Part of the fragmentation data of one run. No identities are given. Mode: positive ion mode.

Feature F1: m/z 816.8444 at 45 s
**Tall, 25-100%** 90.9765 158.9642 226.9521 272.9452 408.9209
**Medium, 5-25%** 204.9579 340.9325 362.9267 368.4115 430.9123 476.9099 691.7051
**Short, 0-5%** 226.8009

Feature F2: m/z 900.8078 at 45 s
**Tall, 25-100%** 226.9519 288.9225 424.8979
**Medium, 5-25%** 158.9641 162.8527 174.9380 184.0992 199.1141 220.9343 242.9260 272.9435 312.0532 314.1289 356.9112 370.9700 492.8817 531.0261 560.8683

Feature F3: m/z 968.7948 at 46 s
**Tall, 25-100%** 122.9245 254.9000 270.8747 322.8881 338.8616 340.8609 406.8518 458.8654 474.8376 526.8507 542.8245 544.8259 560.7982 610.8128
**Medium, 5-25%** 226.9522 272.8738 356.8337 476.8353

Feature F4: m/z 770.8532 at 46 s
**Tall, 25-100%** 158.9639 226.9514
**Medium, 5-25%** 90.9765 362.9257 430.9134
**Short, 0-5%** 294.9386

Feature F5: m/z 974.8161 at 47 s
**Tall, 25-100%** 112.8955 114.8930 312.8593
**Medium, 5-25%** 122.9245 226.9518 232.8966 234.8948 314.8561 318.8029 322.8886 330.8297 338.8620 430.7694 440.8040 498.7608 566.7422 576.7775 776.5938

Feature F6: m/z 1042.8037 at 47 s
**Tall, 25-100%** 112.8956 114.8931
**Medium, 5-25%** 122.9245 232.8965 238.8432 240.8407 248.8707 264.8460 276.8204 312.8591 318.8029 330.8277 334.7758 482.7252 486.7299 528.7083 544.6783 550.7191

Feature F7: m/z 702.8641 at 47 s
**Tall, 25-100%** 112.8972 114.8947 260.8490 318.8087 320.8071 334.7826
**Medium, 5-25%** 96.9232 196.8808 216.9260 244.8750 254.8223 262.8461 276.8232 302.8351 304.8335 336.7806 402.7927 476.7158

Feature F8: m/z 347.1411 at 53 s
**Tall, 25-100%** 152.0563 153.0594 196.0774 347.1416
**Medium, 5-25%** 134.0598 152.0704 178.0669
**Short, 0-5%** 84.0807 196.0564

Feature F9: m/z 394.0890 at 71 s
**Tall, 25-100%** 216.0534 217.0613 243.0406 245.0563 270.0887 271.0357 289.0468
**Medium, 5-25%** 188.0348 198.0667 215.0456 229.0616 268.0735 286.0833 288.1014 296.0684 314.0799 332.0872 377.8531

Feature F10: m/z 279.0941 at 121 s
**Tall, 25-100%** 70.0650 149.0238 219.0577 279.0946
**Medium, 5-25%** 60.9465 173.0518 201.0468
**Short, 0-5%** 149.8060 163.8507

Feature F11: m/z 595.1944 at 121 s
**Tall, 25-100%** 110.0706 123.0784 124.0862 253.1113 281.1067 314.0867
**Medium, 5-25%** 263.0958 264.1039 595.1943
**Short, 0-5%** 122.0710 167.0923 221.1383 249.1345 251.0955 282.1140

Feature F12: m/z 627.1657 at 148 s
**Tall, 25-100%** 253.1116 281.1068 314.0867
**Medium, 5-25%** 110.0706 124.0865
**Short, 0-5%** 123.0799 168.0687 225.0805 251.0940 263.0949

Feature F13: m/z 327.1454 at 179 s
**Tall, 25-100%** 89.0601 133.0867
**Medium, 5-25%** 122.0719 309.1374
**Short, 0-5%** 81.0451 87.0446 188.0718 251.0825

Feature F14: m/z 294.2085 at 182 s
**Tall, 25-100%** 91.0547
**Medium, 5-25%** 58.0654 139.0763 141.0919 202.1454 294.2094
**Short, 0-5%** 81.0702 84.0812 95.0859 97.0652 111.0810 123.0812 136.1131 157.0871 186.1505

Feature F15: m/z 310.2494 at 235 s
**Tall, 25-100%** 152.1080 180.1398
**Medium, 5-25%** 70.0654 310.2513

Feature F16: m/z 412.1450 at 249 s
**Tall, 25-100%** 122.0711
**Medium, 5-25%** 126.0370 220.0909 237.1176 247.1014 265.1126
**Short, 0-5%** 81.0448 123.0790 154.1208 275.0559 295.2900

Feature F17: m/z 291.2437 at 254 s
**Tall, 25-100%** 58.0654 91.0547 199.1822
**Medium, 5-25%** 291.2462
**Short, 0-5%** 69.8910 70.0905

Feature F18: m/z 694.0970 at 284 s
**Tall, 25-100%** 137.0232 224.0554 356.0219 384.0179 402.0283 425.0439 443.0540 453.0386 471.0486 489.0589
**Medium, 5-25%** 206.0448 314.9968 374.0327 512.0749 540.0680 558.0804 607.0636 694.0952

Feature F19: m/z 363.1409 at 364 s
**Tall, 25-100%** 91.0537 129.0517 277.0682 363.1411
**Medium, 5-25%** 92.0571 271.2093
**Short, 0-5%** 325.3326

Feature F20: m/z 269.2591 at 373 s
**Tall, 25-100%** 211.1250 226.1487 269.2615
**Medium, 5-25%** 85.0763 129.8393 251.2507

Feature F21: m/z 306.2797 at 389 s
**Tall, 25-100%** 58.0654 91.0546 92.0580 215.2218
**Medium, 5-25%** 59.0688 214.2186

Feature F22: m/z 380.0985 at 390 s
**Tall, 25-100%** 137.0232
**Medium, 5-25%** 88.0390 107.0125 163.0390 191.0339 275.0562 293.0662
**Short, 0-5%** 91.0540 149.0229 177.0551 247.0617

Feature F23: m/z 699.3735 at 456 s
**Tall, 25-100%** 312.1321
**Medium, 5-25%** 89.0608 96.0820 97.0660 133.0878 141.0930 268.1049
**Short, 0-5%** 312.0881 400.1873

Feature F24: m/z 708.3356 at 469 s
**Tall, 25-100%** 121.0665 165.0935
**Medium, 5-25%** 89.0609 93.0649 93.0710 112.1228 118.1505 125.0014 133.0885 147.0694 147.0813 169.0284 209.1199 289.7327 399.4467 691.3207

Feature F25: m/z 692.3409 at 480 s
**Tall, 25-100%** 121.0655 165.0924
**Medium, 5-25%** 89.0601 93.0704 95.0497 125.0001 147.0810 209.1192 351.1244 395.1504 647.2869
**Short, 0-5%** 87.0442 91.0547 133.0867 169.0267 551.5102 646.8923

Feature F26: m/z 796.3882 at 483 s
**Tall, 25-100%** 121.0655 165.0922
**Medium, 5-25%** 93.0703 95.0497 125.0005 147.0811 169.0271 209.1189 571.2584 779.3680
**Short, 0-5%** 89.0601 91.0548 103.0548 119.0494 133.0866 307.0965 377.1394

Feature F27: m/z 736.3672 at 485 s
**Tall, 25-100%** 121.0664 165.0936
**Medium, 5-25%** 91.0551 93.0710 125.0009 209.1203 691.3130
**Short, 0-5%** 89.0606 169.0280 257.0804 534.0804

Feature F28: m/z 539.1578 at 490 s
**Tall, 25-100%** 84.0442 211.9175 212.9251 238.9880 252.9440 272.9466 306.9554 354.9759
**Medium, 5-25%** 210.9329 224.9254 230.9366 236.9493 263.9361 264.9423 276.9452 278.9612 280.9394 336.9644

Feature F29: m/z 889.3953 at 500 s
**Tall, 25-100%** 363.1785 425.2166 487.1715 889.3964
**Medium, 5-25%** 149.8216 211.7941 319.1519 381.1928 407.2063 469.2425 485.2582

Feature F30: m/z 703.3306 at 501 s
**Tall, 25-100%** 89.0609 121.0666 165.0939
**Medium, 5-25%** 91.0552 93.0712 95.0502 125.0016 133.0879 147.0819 169.0278 177.1155 209.1194 268.0254 319.1191
**Short, 0-5%** 213.0566 614.0839

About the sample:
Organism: Escherichia coli
Acquired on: Orbitrap ID-X
Preparation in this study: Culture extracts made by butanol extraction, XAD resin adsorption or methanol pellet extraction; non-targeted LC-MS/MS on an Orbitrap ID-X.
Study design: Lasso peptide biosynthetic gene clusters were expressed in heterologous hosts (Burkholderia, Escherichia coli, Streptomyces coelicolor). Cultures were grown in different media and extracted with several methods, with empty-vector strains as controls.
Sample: method: Orbitrap ID-X LC-MS/MS; extract: butanol
Title: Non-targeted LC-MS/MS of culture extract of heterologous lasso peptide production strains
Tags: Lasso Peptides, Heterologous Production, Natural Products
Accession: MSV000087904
